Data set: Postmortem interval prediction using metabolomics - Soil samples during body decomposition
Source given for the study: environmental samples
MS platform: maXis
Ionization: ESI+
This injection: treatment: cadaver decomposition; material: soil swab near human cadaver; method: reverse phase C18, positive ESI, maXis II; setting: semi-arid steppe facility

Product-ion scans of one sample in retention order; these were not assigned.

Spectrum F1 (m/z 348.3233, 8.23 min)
346.0707:46 332.2109:67 329.1805:54 304.7213:54 278.2264:93 259.2228:100 247.2518:36 238.2104:83 232.2092:40 223.0048:25 195.1288:99 161.0939:71

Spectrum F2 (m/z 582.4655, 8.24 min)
582.4636:48 580.4196:10 579.4609:12 567.4578:9 566.4601:15 565.4651:32 564.4675:79 563.4697:8 563.4338:8 339.2924:31 313.2736:17 307.2218:9 300.2091:22 297.2382:8 244.1904:10 227.1794:23 226.1807:100 198.1794:10

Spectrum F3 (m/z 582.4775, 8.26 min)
582.4702:70 580.4781:18 579.4402:14 566.4723:16 565.4824:16 565.4529:21 564.4608:100 564.3994:17 339.3001:20 318.2248:14 313.2708:31 300.2095:34 233.0751:28 226.1794:80 211.1395:14 198.1695:14 152.1057:13 135.1131:13

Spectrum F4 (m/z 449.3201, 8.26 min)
449.3249:100 447.3795:7 447.2866:10 429.3725:7 411.3569:12 350.2884:6 339.2550:7 331.1869:9 299.2114:7 289.2052:8 194.0934:6 188.1310:6 183.1110:5 177.1163:6 171.0971:6 170.1128:7 165.0979:8 101.0793:8

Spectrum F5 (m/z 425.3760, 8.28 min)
425.3719:100 423.3533:32 408.3713:48 407.3615:53 329.2838:32 261.2252:28 231.2099:43 219.1788:29 217.1920:47 203.1741:36 189.1637:28 180.9846:41 177.1555:31 163.1436:28 149.1275:51 147.1163:33 109.1047:47 95.0866:30

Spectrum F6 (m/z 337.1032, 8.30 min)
335.2326:100 335.1874:88 335.1152:71 275.2103:53 268.2677:75 254.2522:53 251.2164:32 250.0131:31 121.0692:66

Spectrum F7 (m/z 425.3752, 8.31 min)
423.3651:100 423.3138:75 407.3682:64 269.2246:30 243.2090:41 231.1971:37 221.1765:30 219.2098:31 217.1853:59 205.1927:81 198.9965:31 180.9869:38 177.1614:32 177.1207:41 175.1578:32 123.1147:33 109.1001:70 105.0685:45

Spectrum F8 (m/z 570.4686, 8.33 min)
570.4664:41 567.4591:7 553.4592:10 553.4097:13 552.4694:48 552.4452:37 332.2390:10 314.2419:11 313.2673:17 293.2060:10 289.1665:8 288.1403:8 241.1989:16 240.1908:100 173.1176:11 170.1145:14 152.1053:12 151.1083:10

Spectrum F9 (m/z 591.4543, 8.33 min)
591.4585:100 589.4796:25 589.4233:35 589.3367:9 588.4366:9 575.4450:8 337.2426:8 335.2150:28 317.2084:11 311.2036:9 306.2057:28 295.2280:29 293.2092:11 288.1803:8 279.1494:9 277.2136:16 189.1156:8 151.1080:13

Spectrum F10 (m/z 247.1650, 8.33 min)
231.2061:9 230.1418:25 206.1428:22 189.1183:23 124.0846:100

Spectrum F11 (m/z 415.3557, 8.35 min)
415.3568:100 413.3214:4 413.2686:17 413.2127:10 399.3360:8 398.3739:4 397.3487:5 379.3267:10 291.2669:5 289.2491:7 271.2148:4 235.2389:4 229.1460:5 175.1116:8 163.1140:4 133.1032:4 109.0679:5 91.0551:5

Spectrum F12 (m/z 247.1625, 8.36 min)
211.1152:23 206.1411:18 148.0813:24 124.0874:100 124.0676:44 124.0483:6

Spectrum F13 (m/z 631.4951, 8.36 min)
631.4929:72 629.4680:33 628.4923:16 616.4489:17 615.5022:41 614.4880:55 613.4821:100 353.2668:42 351.2491:33 339.2837:15 338.2797:17 337.2728:71 335.2248:19 333.1999:18 277.2198:48 265.1399:14 179.1484:24 149.1306:17

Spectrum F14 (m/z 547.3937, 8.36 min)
547.3976:100 545.4380:10 545.3812:19 544.3759:14 503.4036:10 337.0988:13 295.2259:62 277.2176:42 259.1945:11 252.1753:9 239.1969:10 207.1022:9 190.1500:9 189.1095:23 185.1346:13 177.1290:11 171.1132:10 99.0793:13

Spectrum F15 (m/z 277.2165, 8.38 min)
250.2296:37 249.1583:66 195.1392:46 163.1012:13 161.1292:43 149.1112:48 148.9953:46 99.0791:100

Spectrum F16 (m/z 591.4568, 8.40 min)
591.4555:100 589.4518:33 589.4064:47 588.4772:19 588.4346:12 335.2203:15 333.1794:11 307.2231:12 307.2064:9 306.2058:37 297.2436:16 297.2255:9 293.2086:15 279.2353:16 277.2181:24 261.2002:9 208.1435:9 195.0990:15

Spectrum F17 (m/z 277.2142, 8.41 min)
277.2159:100 275.1938:7 261.1781:14 259.1980:20 258.0424:4 234.1230:15 233.1312:5 133.1024:16 129.0729:14 124.1195:20 123.1047:21 121.1009:38 99.0800:24 97.0615:10

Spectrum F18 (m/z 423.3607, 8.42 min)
421.3349:74 339.2926:45 328.2671:100 328.2394:61 327.2583:71 327.2362:64 259.2129:45 257.2230:53 245.2254:56 219.1714:85 217.1931:59 203.1721:55 198.9808:44 193.1525:74 188.1596:47 165.1161:50 137.1319:87 95.0690:42

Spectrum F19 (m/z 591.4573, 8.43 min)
591.4641:100 589.4296:53 589.3990:73 588.4831:17 588.4581:15 588.3913:16 333.2097:11 313.2675:10 306.1971:25 297.2375:22 295.2110:13 295.1665:13 293.2094:11 293.1855:12 291.1811:17 279.2203:22 277.2123:27 277.1809:17

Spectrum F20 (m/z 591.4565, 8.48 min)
589.4680:84 589.4140:88 589.3390:24 588.4710:25 588.4247:45 337.2447:31 336.2274:25 335.2186:100 311.2003:21 306.1967:47 297.2390:57 295.2279:46 279.2230:46 277.2146:32 267.1344:20 235.1250:32 193.1275:28 189.1162:23

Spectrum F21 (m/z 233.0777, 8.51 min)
233.0812:100 205.1445:18 176.1099:10

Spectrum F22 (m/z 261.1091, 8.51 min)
259.2052:26 245.2198:100 184.1003:58

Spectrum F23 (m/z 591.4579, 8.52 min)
591.4558:100 589.4374:46 589.4041:48 589.3029:9 588.4449:16 574.4880:7 393.2538:7 335.2293:21 317.1883:7 307.2069:10 297.2079:7 296.2295:9 293.2177:7 279.2371:15 277.2207:7 259.2076:7 183.1395:9 181.1015:7

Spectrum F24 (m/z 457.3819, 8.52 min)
455.4081:15 455.3848:17 454.4244:12 441.4210:11 438.3768:11 375.2247:16 315.2814:16 298.2738:21 298.2188:14 297.2776:100 297.1750:12 246.1796:11 241.2014:12 202.1553:17 201.1415:70 182.1477:12 178.1230:11 163.0616:11

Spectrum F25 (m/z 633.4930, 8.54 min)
633.5004:24 631.5175:16 631.4514:15 630.4971:10 617.5113:19 616.4980:35 615.4957:100 354.2528:11 353.2651:39 351.2513:12 339.2801:17 337.2726:37 335.2620:10 323.2872:15 279.2329:15 263.2370:22 251.2379:15 109.1009:10

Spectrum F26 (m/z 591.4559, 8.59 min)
591.4587:100 589.4472:17 589.3623:5 588.4465:5 560.5722:4 337.2234:4 336.2250:5 335.2498:7 335.2155:18 335.1843:7 313.2820:6 312.2288:5 311.1772:6 235.1337:5 195.1025:12 191.1441:5 173.1179:5 139.0906:5

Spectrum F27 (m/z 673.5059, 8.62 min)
673.4973:94 671.4871:100 671.3892:9 671.2883:5 670.4526:5 395.2722:3 393.2484:4 377.2587:3 375.2510:3 340.2895:3 335.2263:6 335.1869:3 320.2347:4 319.2236:6 303.2259:9 296.2276:3 293.2143:4 280.2618:3

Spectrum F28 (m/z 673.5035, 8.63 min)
671.4885:100 670.5015:5 670.4487:5 657.5136:8 654.4636:4 653.4845:5 443.3421:5 417.2338:4 393.3057:6 393.2716:7 391.2383:6 375.2533:6 339.2910:7 319.2146:8 307.2594:5 304.2313:7 303.2326:7 277.2106:6

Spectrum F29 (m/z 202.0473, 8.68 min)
202.0453:100 201.1655:18 201.0779:12

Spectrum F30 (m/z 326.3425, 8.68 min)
326.3427:100 324.2699:4 303.2244:1 292.2568:5 257.2495:5 256.2560:16 223.1317:4 218.2039:5 210.1096:4 186.1672:6
